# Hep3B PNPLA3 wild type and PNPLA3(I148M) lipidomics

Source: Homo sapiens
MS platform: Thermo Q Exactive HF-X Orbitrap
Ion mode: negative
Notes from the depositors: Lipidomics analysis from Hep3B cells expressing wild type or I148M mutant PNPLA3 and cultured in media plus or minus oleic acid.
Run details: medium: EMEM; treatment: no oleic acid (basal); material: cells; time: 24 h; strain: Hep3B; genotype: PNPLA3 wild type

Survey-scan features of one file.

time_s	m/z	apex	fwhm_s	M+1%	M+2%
449	407.1685	7.3e4	6	-	-
449	1063.4483	6.7e4	5	-	-
449	304.9138	5.9e4	11	-	-
449	738.5824	5.8e4	20	-	-
449	430.0689	5.7e4	12	-	-
449	218.8775	5.2e4	33	-	-
449	1199.4193	5.2e4	6	-	-
449	216.3806	4.6e4	6	-	-
449	821.6604	4.6e4	8	-	-
449	229.9055	4.5e4	14	-	-
450	1069.4646	1.1e5	6	86	-
450	294.9502	1.1e5	21	-	-
450	691.4555	9.8e4	7	62	-
450	791.6124	6.7e4	5	-	-
450	221.8784	5.6e4	92	-	-
450	280.9830	5.2e4	12	-	-
450	269.2122	5.1e4	10	-	-
450	829.5921	4.8e4	9	-	-
450	455.4105	4.3e4	16	-	-
450	228.9938	4.2e4	31	-	-
451	766.5241	4.0e4	4	-	-
454	429.3370	1.2e5	7	40	-
455	650.4404	1.1e5	14	41	-
456	927.4611	4.5e4	6	57	-
457	562.3876	3.2e5	7	29	6
457	717.5192	2.1e5	11	46	-
457	859.4761	1.0e5	7	49	-
458	506.3616	7.2e4	10	35	-
458	348.9539	6.1e4	110	-	-
458	210.9687	5.7e4	101	-	-
460	858.5493	6.0e4	17	-	-
463	717.4718	3.4e5	14	35	10
463	694.4668	1.4e5	16	40	-
464	624.4247	7.5e4	10	-	-
464	297.0591	5.2e4	47	-	-
468	664.4356	5.1e4	6	55	-
475	885.4907	5.8e4	11	-	-
476	843.5181	3.8e5	7	54	13
480	652.4349	5.5e4	6	33	-
485	776.4994	3.5e5	6	47	24
485	879.5028	6.9e4	6	55	-
489	705.5193	1.4e5	14	43	10
489	903.5598	4.6e4	5	-	-
491	901.5457	8.5e4	6	56	-
492	767.4876	1.1e5	8	50	-
492	214.4387	4.6e4	14	-	-
494	829.4876	2.4e5	5	50	-
497	842.5556	2.8e5	20	48	-
497	866.5560	7.6e4	13	-	-
498	935.5057	6.4e4	6	47	-
498	779.4723	4.5e4	11	-	-
499	228.9054	3.1e5	96	-	-
500	743.4874	2.6e5	27	-	-
500	868.5703	9.6e4	18	50	-
501	778.5028	7.5e4	12	38	-
501	735.5305	4.9e4	9	48	-
502	754.5032	1.0e5	12	47	19
502	896.5453	1.0e5	10	70	-
503	731.4879	1.9e5	14	36	14
503	690.4511	8.0e4	6	-	-
504	691.4554	1.3e5	8	39	-
504	704.4513	4.3e4	14	-	-
504	754.4669	4.3e4	6	-	-
505	763.5611	9.7e4	17	48	-
505	791.4870	7.1e4	8	57	-
505	214.4386	4.9e4	10	-	-
506	1082.6481	4.8e4	7	75	-
506	443.3530	4.5e4	5	42	-
506	1137.6894	4.1e4	4	79	-
507	1269.7328	9.2e4	7	78	31
507	708.4844	8.3e4	8	40	-
508	780.5189	1.1e5	15	59	18
508	844.5668	6.4e4	22	-	-
508	804.5191	6.2e4	9	-	-
509	731.5339	1.1e5	17	44	-
509	808.4923	5.4e4	6	-	-
510	514.8929	5.5e4	73	-	-
511	945.2025	4.5e4	7	83	78
512	520.3771	3.1e5	10	29	-
513	678.4505	1.2e5	7	44	-
513	1040.6375	1.2e5	8	56	-
513	864.5010	1.1e5	11	54	-
513	780.4817	5.1e4	18	-	-
514	920.5958	7.9e4	8	56	-
514	492.3823	5.9e4	9	-	-
514	691.5551	5.5e4	17	-	-
514	932.4884	4.1e4	16	62	-
515	355.3217	8.8e4	7	-	-
515	799.5234	8.4e4	14	-	-
515	764.4990	5.2e4	6	43	-
516	717.4715	2.5e5	7	43	-
516	329.0325	1.8e5	102	-	-
516	734.4989	5.9e4	5	-	-
518	761.5455	3.5e5	9	45	-
518	807.5181	5.8e4	6	53	-
518	776.4489	4.4e4	6	-	-
519	226.9656	4.2e4	13	-	-
521	890.5165	1.3e5	23	-	-
521	1370.7783	8.8e4	5	70	-
521	550.3880	6.7e4	8	-	-
522	872.5444	1.5e5	13	69	-
522	758.5060	5.1e4	10	-	-
522	359.0708	5.0e4	33	-	-
522	401.0826	4.5e4	5	-	-
523	693.4714	3.1e5	7	39	-
523	522.3929	1.2e5	13	31	-
523	901.5452	1.1e5	5	-	-
523	203.0597	4.7e4	16	-	-
524	594.4345	7.6e4	6	-	-
524	204.9701	4.4e4	7	-	-
524	285.2071	4.1e4	6	-	-
525	842.5556	1.6e5	12	-	-
525	269.2123	5.3e4	22	-	-
526	861.4904	2.7e5	6	37	-
526	407.1686	1.6e5	28	-	-
526	666.4509	1.6e5	7	54	-
526	718.5743	1.2e5	25	-	-
526	929.4777	1.2e5	6	-	-
526	344.9789	8.2e4	16	-	-
526	762.5105	7.0e4	13	-	-
526	430.0690	6.1e4	24	-	-
526	774.5205	4.3e4	10	-	-
527	891.5207	6.8e4	11	-	-
527	832.5183	6.3e4	9	-	-
527	823.4879	6.3e4	5	-	-
527	302.8317	5.6e4	8	-	-
527	224.8799	5.6e4	98	-	-
528	1066.6530	2.9e5	5	65	30
528	802.4630	2.1e5	7	40	-
528	784.4912	8.4e4	6	-	-
528	772.5801	5.9e4	15	-	-
529	610.4454	2.1e5	18	-	-
529	750.6061	1.7e5	19	-	-
529	595.3245	7.8e4	11	-	-
529	236.9298	6.3e4	18	-	-
530	815.5613	2.1e5	13	44	-
530	861.5924	1.2e5	17	-	-
530	216.8792	8.1e4	121	-	-
530	844.5673	6.6e4	9	-	-
531	244.9852	1.3e5	124	-	-
531	221.1543	9.9e4	16	-	-
531	219.8782	9.3e4	120	-	-
531	807.5174	7.8e4	4	-	-
531	866.5562	6.3e4	5	-	-
531	798.6022	5.8e4	7	-	-
531	315.2536	5.2e4	4	-	-
531	819.5894	2.5e5	11	-	-
531	1018.4654	1.1e5	11	-	-
531	326.1873	6.4e4	18	-	-
531	812.6851	6.0e4	10	-	-
531	691.5542	5.9e4	5	-	-
531	297.1620	5.1e4	12	-	-
533	473.2821	2.7e5	14	30	-
533	826.3982	1.2e5	11	-	-
533	812.7250	1.2e5	13	-	-
533	899.5630	1.0e5	11	-	-
533	239.0921	7.5e4	19	-	-
533	297.2434	4.9e4	6	-	-
533	271.0159	3.7e5	48	-	-
533	771.5773	2.8e5	14	-	-
533	727.6481	1.4e5	12	-	-
533	1085.4492	1.1e5	17	-	-
533	819.9323	1.0e5	10	-	-
533	313.2383	8.0e4	18	-	-
533	754.5034	6.8e4	8	-	-
533	481.4626	6.2e4	12	-	-
533	233.9303	6.1e4	21	-	-
534	749.6020	3.7e5	19	-	-
534	214.4382	2.1e5	17	-	-
534	241.9958	1.5e5	7	-	-
534	757.5024	1.4e5	21	-	-
534	819.9566	1.4e5	11	-	-
534	742.6319	1.3e5	22	-	-
534	903.4783	1.0e5	9	-	-
534	302.8289	7.3e4	22	-	-
534	369.3370	7.0e4	9	-	-
534	207.0883	6.8e4	25	-	-
535	743.4869	3.7e5	7	70	-
535	811.5824	3.5e5	15	47	-
535	681.6150	2.9e5	12	51	-
535	1640.0412	2.6e5	7	107	62
535	895.5490	2.1e5	8	55	-
535	904.6004	1.7e5	8	58	-
535	839.6184	1.6e5	18	63	-
535	819.0826	1.6e5	10	-	-
535	898.5608	1.3e5	14	-	-
535	868.5697	9.3e4	11	-	-
535	737.5799	8.9e4	8	-	-
535	294.1793	8.2e4	16	-	-
535	203.0596	6.9e4	10	-	-
535	773.6427	6.4e4	6	-	-
535	205.1306	5.7e4	7	-	-
535	383.3531	5.7e4	13	-	-
535	215.1285	5.3e4	17	-	-
535	229.1442	4.5e4	11	-	-
536	949.4742	2.3e5	11	44	-
536	829.5923	2.2e5	12	59	-
536	743.5951	2.2e5	11	39	-
536	841.6274	1.9e5	17	57	-
536	1023.4791	1.8e5	13	50	-
